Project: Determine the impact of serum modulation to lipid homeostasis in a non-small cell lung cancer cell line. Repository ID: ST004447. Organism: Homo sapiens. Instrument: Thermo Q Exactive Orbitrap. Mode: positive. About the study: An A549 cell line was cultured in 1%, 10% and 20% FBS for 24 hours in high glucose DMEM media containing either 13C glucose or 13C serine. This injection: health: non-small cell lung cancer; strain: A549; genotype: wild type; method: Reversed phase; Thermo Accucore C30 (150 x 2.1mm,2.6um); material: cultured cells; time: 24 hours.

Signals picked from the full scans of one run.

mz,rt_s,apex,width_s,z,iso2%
692.549,1044,1.8e5,17,-,-
712.337,1044,1.7e5,20,-,-
276.949,1044,1.6e5,6,-,-
372.099,1044,1.4e5,11,-,-
774.612,1044,1.2e5,10,-,-
715.066,1044,3.0e5,6,-,-
685.563,1044,2.8e5,8,-,-
1066.347,1044,2.6e5,6,-,-
1081.854,1044,1.9e5,3,-,-
844.522,1044,1.8e5,9,-,-
753.541,1044,1.4e5,8,-,-
674.503,1045,5.7e5,78,-,-
825.598,1045,2.6e5,13,-,-
748.505,1045,1.6e5,7,-,-
600.467,1045,1.2e5,5,-,-
847.633,1045,6.0e5,10,1,70
829.552,1045,5.3e5,11,-,-
722.064,1045,2.0e5,4,-,-
267.171,1045,1.9e5,227,-,-
723.512,1045,1.8e5,6,-,-
791.539,1045,1.2e5,9,-,-
556.441,1045,1.1e5,21,-,-
745.575,1046,4.8e5,3,1,103
734.537,1046,4.3e5,2,-,-
743.533,1046,2.4e5,5,-,-
850.641,1046,2.2e5,7,1,-
454.336,1046,1.8e5,12,-,-
727.058,1046,1.7e5,5,-,-
851.249,1046,1.6e5,3,-,-
738.551,1046,7.6e5,6,-,-
857.573,1046,6.8e5,9,1,16
742.564,1046,5.0e5,4,-,-
774.250,1046,2.1e5,10,-,-
864.618,1046,2.1e5,11,-,-
338.180,1046,1.9e5,23,-,-
596.167,1046,1.8e5,7,-,-
755.607,1046,1.2e5,4,-,-
861.608,1047,7.4e5,10,-,-
736.545,1047,7.4e5,4,-,-
749.588,1047,7.0e5,5,1,63
839.605,1047,6.1e5,10,1,69
844.623,1047,5.0e5,11,-,-
748.584,1047,3.9e5,5,-,-
744.492,1047,3.5e5,7,-,-
753.602,1047,3.3e5,5,-,-
739.554,1048,9.6e5,5,-,-
737.548,1048,9.6e5,4,-,-
845.626,1048,7.6e5,10,1,-
854.564,1048,7.1e5,9,1,-
762.528,1048,2.3e5,4,-,-
761.608,1048,1.6e5,13,-,-
796.504,1048,1.3e5,5,-,-
275.257,1048,1.2e5,6,-,-
568.533,1048,9.2e5,6,1,-
493.471,1048,3.9e5,28,-,-
747.501,1048,2.5e5,6,-,-
760.604,1048,1.8e5,14,-,-
698.357,1048,1.5e5,7,-,-
870.538,1048,1.3e5,6,-,-
322.076,1048,1.2e5,3,-,-
676.525,1049,2.9e5,8,-,-
712.336,1049,1.8e5,6,-,-
818.276,1049,1.4e5,5,-,-
544.456,1049,2.5e5,13,-,-
781.544,1049,2.5e5,3,-,-
786.538,1049,1.9e5,6,-,-
417.728,1049,1.7e5,18,-,-
594.484,1049,1.4e5,7,-,-
862.611,1050,3.7e5,13,-,-
494.475,1050,1.7e5,19,-,-
793.581,1051,4.6e5,5,1,-
760.625,1051,3.5e5,6,-,-
507.525,1051,3.2e5,6,-,-
587.272,1051,1.7e5,42,-,-
760.553,1052,8.5e5,5,-,-
542.540,1052,5.6e5,6,-,-
824.596,1052,3.1e5,7,-,-
750.063,1052,3.0e5,6,1,50
338.253,1052,2.7e5,110,-,-
758.283,1052,1.8e5,10,-,-
822.586,1052,1.8e5,23,-,-
1121.854,1052,1.4e5,4,2,-
773.517,1052,8.2e5,9,1,-
771.590,1052,8.1e5,7,1,47
811.286,1052,4.5e5,6,-,-
271.311,1052,3.9e5,6,-,-
524.529,1052,3.4e5,6,-,-
1275.090,1052,2.5e5,5,-,-
623.308,1052,2.2e5,14,-,-
753.074,1052,2.2e5,3,-,-
1278.100,1052,2.1e5,5,1,-
832.238,1052,2.1e5,8,-,-
555.176,1052,1.9e5,429,-,-
1120.352,1052,1.8e5,5,-,-
813.284,1052,1.7e5,5,-,-
501.381,1052,1.5e5,6,-,-
661.525,1052,1.5e5,7,-,-
522.202,1052,1.4e5,5,-,-
367.268,1052,1.4e5,19,-,-
888.440,1052,1.4e5,9,-,-
